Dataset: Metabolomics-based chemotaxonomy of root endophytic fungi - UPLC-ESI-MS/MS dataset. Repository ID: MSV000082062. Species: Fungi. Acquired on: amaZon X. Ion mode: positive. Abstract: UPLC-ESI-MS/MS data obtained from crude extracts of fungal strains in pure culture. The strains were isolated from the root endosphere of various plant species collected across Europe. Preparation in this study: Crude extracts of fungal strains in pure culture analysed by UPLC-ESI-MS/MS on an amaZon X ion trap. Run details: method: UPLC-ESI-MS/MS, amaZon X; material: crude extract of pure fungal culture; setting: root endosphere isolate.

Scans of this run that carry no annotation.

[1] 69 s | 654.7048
# Ion m/z,int
196.1051,88
210.0880,100
211.1912,16
214.1314,61
228.1217,30
314.0815,9
427.2758,20
428.1281,8
441.2550,29
445.1083,8
527.2572,39
528.2798,12
541.2268,40
542.2765,13
599.9030,9
626.2816,19
627.3185,7
634.9177,8

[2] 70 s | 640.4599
# Ion m/z,int
186.1108,6
196.1152,100
197.1005,7
210.1394,4
214.0956,50
285.0443,4
314.1617,5
376.9851,5
427.2200,30
428.2014,6
512.2911,4
527.2550,32
528.1786,8
551.9092,4
579.9543,7
580.9191,4
612.3277,9
621.3051,6

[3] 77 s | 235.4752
# Ion m/z,int
105.0891,15
131.0744,21
133.0441,11
147.1349,28
151.0537,12
157.0987,37
159.0748,100
165.0141,11
175.0936,60
176.1034,47
185.0802,49
189.0891,88
191.0727,63
192.9723,15
203.0502,76
207.1020,36
215.9277,13
217.0751,25

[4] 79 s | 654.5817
# Ion m/z,int
196.0780,98
210.1490,100
211.1801,13
214.1121,55
228.1773,27
391.0403,12
427.1813,11
428.3027,12
441.2715,36
527.2487,31
528.2158,12
541.2886,46
542.2184,22
619.9390,11
626.3339,31
627.3216,12
634.8826,14
640.3214,13

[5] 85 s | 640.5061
# Ion m/z,int
196.0665,100
197.1400,13
214.0663,47
268.2061,9
314.1352,6
427.2416,29
436.9581,7
445.1723,8
478.9753,19
481.0384,7
481.8990,7
492.8484,6
527.2583,30
528.2852,10
553.9323,7
612.1428,10
612.4003,9
620.9416,10

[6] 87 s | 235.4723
# Ion m/z,int
117.0933,17
119.0837,17
131.0536,15
139.0013,17
147.1388,34
157.1451,47
159.0592,100
165.0837,16
175.0898,71
176.0909,35
179.0428,19
185.0839,64
189.0669,83
191.1454,70
193.0802,39
203.0771,62
207.1028,42
217.0805,25

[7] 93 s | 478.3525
# Ion m/z,int
153.0236,7
210.0221,8
238.0281,27
273.0354,3
313.0145,6
314.0074,18
331.0403,33
332.0154,9
349.0641,100
350.0541,12
351.0343,5
403.0600,21
404.0833,5
459.0786,5
460.0610,9
461.0674,7
462.0717,5

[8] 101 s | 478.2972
# Ion m/z,int
153.0420,3
210.0092,5
238.0009,34
313.0256,5
314.0105,19
315.0151,4
331.0635,29
332.0344,9
349.0461,100
350.0262,8
403.0891,15
432.9861,4
434.0115,5
459.0743,4
460.1034,12
461.0191,4

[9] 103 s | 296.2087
# Ion m/z,int
126.9928,8
133.0842,8
178.0621,12
181.9522,9
207.0724,12
208.0001,9
209.9771,100
229.0125,8
234.0904,8
235.9306,14
267.0176,12
271.9277,9
276.1663,9
276.8664,11
277.1606,46
278.0605,30
279.0615,16
282.8970,8

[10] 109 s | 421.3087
# Ion m/z,int
193.0203,10
195.0068,100
196.0153,12
210.9823,45
212.0154,8
274.0234,7
274.9268,5
288.0924,5
292.1055,20
341.0142,5
357.0373,10
379.8197,5
384.9905,14
401.9979,11
402.4524,5
403.0224,27
404.1053,9
405.1331,5

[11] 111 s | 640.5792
# Ion m/z,int
196.1178,100
197.0936,11
214.0940,57
215.1421,10
314.1163,10
377.0399,20
399.0116,6
415.0922,8
427.1166,15
428.2049,10
527.2436,46
528.2405,15
529.3757,9
578.9268,10
603.8547,6
612.3453,18
621.1505,12
622.0664,7

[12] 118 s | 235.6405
# Ion m/z,int
131.0596,24
139.0701,17
147.0933,18
151.0975,23
157.0772,33
159.0997,90
161.0913,21
165.0211,10
175.0522,60
176.1277,28
179.0291,13
185.0969,49
189.0949,100
191.1047,52
193.0520,39
203.0170,57
207.0051,31
217.1547,18

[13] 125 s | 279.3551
# Ion m/z,int
127.0666,4
153.0354,4
195.0454,41
196.0207,4
196.9957,9
219.0352,4
221.0052,91
221.9916,10
237.0368,36
238.0310,4
261.0278,100
262.0168,14

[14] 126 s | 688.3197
# Ion m/z,int
287.0415,8
300.9935,8
303.0932,10
327.1044,9
344.0860,47
345.1068,21
402.1982,11
409.0149,17
459.2091,13
494.9922,19
506.8388,8
516.1453,99
517.1655,19
646.1486,29
668.9391,9
669.3376,9
670.2538,100
671.2451,30

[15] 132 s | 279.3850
# Ion m/z,int
169.0366,4
195.0451,45
195.9715,7
196.9990,10
218.9886,6
221.0240,90
222.0344,9
237.0259,28
238.0133,3
261.0385,100
262.0203,14

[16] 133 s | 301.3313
# Ion m/z,int
113.0531,14
148.9526,11
150.9298,10
170.9443,11
178.9905,11
181.1152,10
191.0189,34
216.9928,8
242.8988,100
255.8816,10
264.0218,9
272.9352,8
280.0538,13
280.9507,32
281.9960,44
283.0856,34
283.8830,12
299.7981,40

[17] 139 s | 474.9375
# Ion m/z,int
368.0247,23
369.0332,23
370.9839,8
386.0125,25
387.0077,10
389.0198,21
411.9701,66
413.0089,62
413.9695,10
414.9992,27
429.9891,32
430.9990,30
432.9489,23
438.9991,14
454.9931,13
455.9655,54
456.9812,100
457.9907,22

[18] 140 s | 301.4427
# Ion m/z,int
100.9469,15
132.8654,12
161.9905,12
190.9906,11
216.9515,15
237.8661,12
243.0355,16
245.1782,11
258.8614,20
269.9220,32
272.1781,15
279.2098,15
281.1779,11
282.1530,100
283.0148,33
284.0535,12
293.1158,11
298.9440,13

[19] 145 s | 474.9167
# Ion m/z,int
237.0331,9
368.0233,30
369.0270,10
385.9927,23
387.0360,14
388.9770,17
411.9835,85
412.9727,67
413.9768,10
414.9602,22
430.0068,30
430.9907,30
432.9504,27
438.9384,13
455.0001,16
455.9661,58
456.9544,100
457.9815,20

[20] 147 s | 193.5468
# Ion m/z,int
164.9997,100

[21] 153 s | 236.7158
# Ion m/z,int
139.0137,5
153.0259,18
157.0762,9
159.1269,26
167.0918,11
175.0836,15
176.0793,9
179.0189,28
185.0426,9
189.1154,18
190.1316,5
191.0797,22
193.0538,5
195.0173,100
203.0725,13
207.1027,11
217.0455,6
219.0078,18

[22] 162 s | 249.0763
# Ion m/z,int
121.0151,5
124.9718,7
148.9595,6
177.1467,3
201.9979,12
203.0141,5
219.0141,15
221.1780,4
229.0407,14
230.0742,6
230.9565,100
232.0706,7

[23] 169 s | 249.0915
# Ion m/z,int
125.9505,13
163.0232,13
172.9860,16
176.9592,12
192.0439,17
192.9634,27
200.8983,14
202.0822,30
202.9906,22
204.0531,14
205.0155,19
219.0067,29
220.9977,23
224.9809,12
228.9825,65
230.9950,100
232.9593,17
235.9908,13

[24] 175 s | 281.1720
# Ion m/z,int
195.0393,6
220.9961,12
237.0586,6
263.0369,100
264.0900,11

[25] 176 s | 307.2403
# Ion m/z,int
215.0298,5
223.0498,6
225.0188,4
233.0481,4
236.9561,5
243.9905,5
259.9790,5
261.0018,100
262.0665,5
263.0427,4
271.0691,6
274.0690,5
283.9635,6
285.1102,5
286.9755,6
287.9939,17
289.0302,19
289.9024,6

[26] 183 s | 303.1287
# Ion m/z,int
186.0767,28
216.9675,18
231.8745,93
244.0757,30
249.8973,49
255.0146,19
256.9865,20
257.9387,53
269.8528,24
273.0150,17
275.8643,43
283.1307,21
283.9209,100
284.7808,26
285.0591,58
286.1066,28
288.9904,18
297.7803,21

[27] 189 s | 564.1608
# Ion m/z,int
276.9974,7
302.9832,11
304.9792,8
306.0278,24
306.9811,15
317.9554,8
320.0609,7
323.0050,6
334.9656,23
335.9708,15
336.9810,17
349.9949,100
350.9658,34
367.0328,13
394.9417,7
412.0693,6
425.7561,6
519.9186,18

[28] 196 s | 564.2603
# Ion m/z,int
186.0351,5
245.9537,6
275.9599,10
291.0821,15
291.9559,15
305.0104,67
305.9974,100
306.9900,39
323.0063,47
324.0718,10
333.0378,5
350.0082,33
350.9926,67
351.9988,10
367.9775,8
443.9827,14
487.9675,14
520.0099,33

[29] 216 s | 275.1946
# Ion m/z,int
125.0527,40
126.1588,7
127.0533,21
153.0213,44
154.0073,5
171.0470,100
171.9727,10
219.2643,4
244.9204,5

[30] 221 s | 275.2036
# Ion m/z,int
110.9883,4
125.0454,30
126.0310,4
127.0742,35
141.0306,4
144.0501,4
153.0258,43
168.9949,4
171.0168,100
172.0376,8
172.9605,3
182.9996,6
200.9857,4
245.0346,5
255.0855,3
